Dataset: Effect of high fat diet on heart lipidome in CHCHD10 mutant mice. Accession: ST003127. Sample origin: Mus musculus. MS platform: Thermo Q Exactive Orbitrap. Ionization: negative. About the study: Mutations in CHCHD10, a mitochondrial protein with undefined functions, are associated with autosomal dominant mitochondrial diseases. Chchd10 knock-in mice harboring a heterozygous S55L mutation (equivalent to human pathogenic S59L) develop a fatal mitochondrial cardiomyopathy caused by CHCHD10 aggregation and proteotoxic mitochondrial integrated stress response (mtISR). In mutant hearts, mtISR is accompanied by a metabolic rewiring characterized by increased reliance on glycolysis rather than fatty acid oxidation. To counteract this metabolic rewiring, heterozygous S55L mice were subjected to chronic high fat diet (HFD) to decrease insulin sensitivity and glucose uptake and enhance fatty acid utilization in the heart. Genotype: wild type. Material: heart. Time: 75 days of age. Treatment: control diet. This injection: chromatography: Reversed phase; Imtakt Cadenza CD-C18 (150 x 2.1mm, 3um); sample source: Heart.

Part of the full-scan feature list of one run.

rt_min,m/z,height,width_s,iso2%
17.37,734.5108,1.3e5,15,-
17.37,763.9622,1.2e5,9,-
17.37,862.5044,1.1e5,13,-
17.37,988.5510,1.0e5,9,-
17.37,201.6901,5.8e4,8,-
17.39,1518.1326,3.8e5,9,-
17.39,951.4565,1.1e5,11,-
17.39,1492.1152,1.1e5,6,-
17.39,765.0857,1.1e5,10,-
17.41,894.4813,2.1e5,14,-
17.41,832.5877,1.8e5,12,-
17.41,958.5196,1.8e5,5,-
17.43,787.5721,2.3e5,10,-
17.43,737.5821,2.2e5,8,-
17.43,1599.1156,1.5e5,13,-
17.43,901.5006,9.5e4,7,-
17.45,865.5905,4.0e5,12,-
17.45,1517.1303,3.6e5,10,-
17.45,881.6023,2.4e5,21,-
17.45,814.5947,1.9e5,12,-
17.45,951.6067,1.3e5,9,-
17.45,794.5662,1.3e5,11,-
17.45,884.5662,5.4e4,12,-
17.45,205.6535,4.8e4,7,-
17.47,845.5667,4.8e5,15,-
17.47,554.4783,2.5e5,7,-
17.47,849.4974,1.9e5,15,-
17.47,953.5058,1.7e5,12,-
17.47,725.5124,1.6e5,9,-
17.47,1576.1218,1.4e5,12,-
17.47,959.5256,9.0e4,8,-
17.49,800.5352,2.9e5,9,-
17.49,571.4690,1.3e5,10,-
17.49,898.5702,1.2e5,13,-
17.49,221.8940,9.8e4,7,-
17.49,868.5628,9.3e4,9,-
17.49,1585.1181,8.8e4,8,-
17.49,690.0037,8.0e4,9,-
17.50,878.5532,5.3e5,9,23
17.50,945.5096,2.5e5,8,-
17.50,760.5512,2.3e5,7,-
17.50,768.5570,1.8e5,10,-
17.50,807.5184,1.5e5,12,-
17.50,1594.1356,1.3e5,8,-
17.50,1566.9625,9.2e4,10,-
17.50,847.5703,8.6e4,12,-
17.52,839.5911,4.1e5,10,-
17.52,922.5753,3.6e5,21,-
17.52,856.5110,2.0e5,9,-
17.52,871.5838,1.7e5,8,-
17.52,954.0088,1.4e5,9,-
17.52,1559.1108,1.1e5,15,-
17.52,1291.7450,7.5e4,7,-
17.52,309.1704,7.2e4,6,-
17.52,699.4971,7.1e4,7,-
17.54,776.5487,4.5e5,7,-
17.54,773.6071,1.2e5,8,-
17.54,650.9483,7.7e4,10,-
17.56,904.5687,4.2e5,9,-
17.56,848.5815,3.8e5,9,-
17.56,908.5637,1.5e5,8,-
17.56,1481.0516,1.1e5,5,-
17.56,875.5656,9.8e4,8,-
17.56,221.1541,8.0e4,24,-
17.56,689.0047,6.0e4,8,-
17.58,782.4957,5.9e5,8,-
17.58,231.9313,2.8e5,28,-
17.58,1275.7505,1.5e5,5,-
17.58,1026.2550,1.1e5,5,-
17.58,340.2027,8.6e4,23,-
17.60,866.5921,5.6e5,15,-
17.60,736.5515,2.4e5,9,-
17.60,1430.0199,1.1e5,5,-
17.62,1538.0962,4.5e5,7,-
17.62,1504.0697,2.3e5,9,73
17.62,1366.9763,1.9e5,32,-
17.62,1554.0891,1.5e5,10,-
17.62,801.5655,1.5e5,9,-
17.62,818.5824,1.3e5,8,-
17.62,804.4713,1.2e5,5,-
17.64,1536.0433,2.4e5,15,-
17.64,844.4880,2.1e5,13,-
17.66,876.4718,4.2e5,15,-
17.66,933.5991,3.6e5,15,-
17.66,787.5958,3.6e5,10,-
17.66,747.4260,3.4e5,10,-
17.66,933.4463,3.3e5,14,-
17.66,746.9746,2.5e5,11,-
17.66,1249.7776,2.0e5,9,-
17.66,1282.0111,1.7e5,7,-
17.66,602.8906,1.6e5,14,-
17.66,570.4663,1.6e5,13,-
17.66,1266.9823,1.6e5,5,-
17.66,1486.0247,9.0e4,8,-
17.68,830.4764,5.1e5,13,-
17.68,325.1841,4.5e5,47,-
17.68,1531.0928,3.7e5,17,-
17.68,860.5006,1.8e5,9,-
17.68,232.3646,8.6e4,10,-
17.70,1512.0420,4.7e5,11,-
17.70,745.9885,4.0e5,10,-
17.70,747.0597,3.1e5,9,-
17.70,882.4878,2.7e5,15,-
17.70,894.4420,1.6e5,7,-
17.70,294.1787,7.2e4,16,-
17.72,808.5112,4.1e5,10,-
17.72,745.9646,3.7e5,11,-
17.72,747.0384,3.3e5,14,-
17.72,846.4375,2.9e5,9,-
17.72,1510.0239,1.9e5,9,-
17.72,327.2326,1.6e5,6,-
17.72,232.3700,1.2e5,10,-
17.73,311.1685,4.5e5,26,-
17.73,934.6026,1.8e5,13,-
17.75,1233.7823,4.0e5,11,37
17.75,1560.0645,2.3e5,6,-
17.75,265.1473,6.6e4,14,-
17.77,1542.0275,3.6e5,7,-
17.77,339.1995,2.9e5,43,-
17.77,1539.0626,1.9e5,7,-
17.77,794.5342,1.8e5,9,-
17.77,859.5277,1.4e5,13,-
17.79,918.5869,2.9e5,9,-
17.79,634.8812,2.7e5,18,-
17.79,762.5659,2.6e5,13,-
17.79,902.4850,2.5e5,8,-
17.79,1540.1107,2.0e5,7,-
17.79,1569.0496,1.8e5,5,-
17.79,473.2816,1.6e5,7,-
17.79,690.0053,1.3e5,15,-
17.79,1266.9820,1.2e5,7,-
17.81,293.1757,4.4e5,33,-
17.81,857.5026,2.8e5,7,-
17.81,856.4925,2.0e5,6,-
17.81,771.9583,1.6e5,8,-
17.81,959.4602,1.4e5,6,-
17.81,326.1873,1.3e5,7,-
17.81,379.2682,5.8e4,6,-
17.83,858.5244,2.4e5,14,-
17.83,875.5645,2.2e5,11,-
17.83,1566.1207,1.6e5,5,-
17.83,236.1050,1.2e5,10,-
17.83,481.3319,9.5e4,16,-
17.85,848.5816,4.9e5,8,-
17.85,842.5915,4.4e5,14,-
17.85,752.5244,2.9e5,10,-
17.85,823.5506,2.0e5,8,-
17.85,233.1543,1.1e5,7,-
17.87,722.5141,3.9e5,8,-
17.89,897.5890,4.9e5,15,-
17.89,825.5628,2.3e5,14,-
17.89,824.5452,2.2e5,11,-
17.91,820.5764,4.3e5,15,-
17.91,864.6116,2.9e5,9,-
17.91,220.1522,1.3e5,9,-
17.93,879.4794,4.7e5,8,-
17.93,877.9029,4.4e5,10,-
17.93,219.5274,1.1e5,10,-
17.94,921.6001,2.1e5,9,-
17.96,219.9013,4.8e5,10,-
17.96,832.5116,4.3e5,13,-
17.96,1165.9883,2.6e5,16,-
17.96,1019.6703,2.0e5,10,-
17.96,1083.5705,1.8e5,9,-
17.96,219.7758,1.7e5,10,-
17.96,844.5641,1.4e5,9,-
17.96,636.2778,9.2e4,8,-
17.98,879.7093,4.3e5,13,-
17.98,962.5542,3.8e5,16,-
17.98,1008.5501,3.8e5,16,-
17.98,930.5600,2.4e5,15,-
17.98,1574.1149,2.4e5,13,-
17.98,898.5878,9.1e4,9,-
18.00,821.5781,2.1e5,7,-
18.00,734.5111,1.2e5,11,-
18.00,775.5949,1.1e5,6,-
18.02,1475.0791,1.5e5,7,-
18.02,1585.1300,1.3e5,5,-
18.04,833.5140,3.0e5,9,-
18.04,863.6002,2.3e5,15,-
18.04,1014.5654,1.9e5,17,-
18.04,931.5656,1.6e5,6,-
18.04,824.5821,1.4e5,8,-
18.04,827.5207,5.2e4,6,-
18.06,673.4803,2.9e5,13,-
18.06,964.5641,1.2e5,8,-
18.06,936.5508,1.0e5,6,-
18.08,777.5390,4.8e5,8,-
18.08,1501.0949,2.4e5,8,46
18.08,1266.9831,1.3e5,14,-
18.08,640.6247,1.1e5,7,-
18.08,1207.7661,7.9e4,8,-
18.10,862.5975,4.4e5,16,-
18.10,835.5326,2.9e5,15,-
18.10,853.5350,1.9e5,5,-
18.10,875.5145,1.5e5,6,-
18.10,1538.0570,1.2e5,6,-
18.10,815.5026,1.1e5,10,-
18.10,699.4967,1.1e5,9,-
18.10,695.9943,9.6e4,13,-
